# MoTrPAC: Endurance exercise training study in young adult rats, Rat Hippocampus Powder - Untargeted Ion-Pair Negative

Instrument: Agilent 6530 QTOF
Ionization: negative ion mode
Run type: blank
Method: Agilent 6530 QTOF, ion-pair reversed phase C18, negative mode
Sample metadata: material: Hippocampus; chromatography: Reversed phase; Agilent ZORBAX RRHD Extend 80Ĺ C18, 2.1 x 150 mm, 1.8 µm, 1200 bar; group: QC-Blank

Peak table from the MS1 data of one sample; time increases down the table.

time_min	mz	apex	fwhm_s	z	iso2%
2.87	698.934	1.3e3	30	-	-
2.87	522.968	9.9e2	8	-	-
2.87	693.923	8.3e2	6	-	-
2.87	794.890	7.2e2	8	-	-
2.87	540.970	6.5e2	11	-	-
2.88	708.877	1.2e3	46	-	-
2.88	798.948	6.9e2	5	-	-
2.88	780.952	6.6e2	13	-	-
2.90	644.992	1.2e3	15	-	-
2.90	557.975	1.1e3	5	-	-
2.90	774.919	8.8e2	32	-	-
2.90	700.925	7.5e2	17	-	-
2.90	469.028	7.3e2	12	-	-
2.92	648.999	9.4e2	11	-	-
2.92	491.010	8.0e2	11	-	-
2.92	650.842	7.5e2	7	-	-
2.93	587.002	1.3e3	30	-	-
2.93	702.932	8.5e2	5	-	-
2.95	409.007	9.8e2	9	-	-
2.95	618.923	8.4e2	12	-	-
2.97	129.061	1.4e3	8	-	-
2.97	566.994	9.3e2	10	-	-
2.97	742.938	7.8e2	8	-	-
2.98	674.944	1.5e3	82	-	-
2.98	600.958	1.0e3	40	-	-
2.98	669.003	9.9e2	27	-	-
2.98	451.055	8.7e2	9	-	-
2.98	484.989	8.2e2	12	-	-
3.02	505.001	1.8e3	54	-	-
3.02	552.886	1.1e3	29	-	-
3.02	762.948	6.9e2	9	-	-
3.03	394.960	8.4e2	10	-	-
3.03	738.953	7.2e2	7	-	-
3.05	710.874	1.1e3	6	-	-
3.05	578.929	8.5e2	23	-	-
3.05	722.969	7.5e2	17	-	-
3.05	790.876	6.9e2	5	-	-
3.07	614.922	1.2e3	18	-	-
3.07	554.970	8.8e2	17	-	-
3.08	550.952	1.0e3	9	-	-
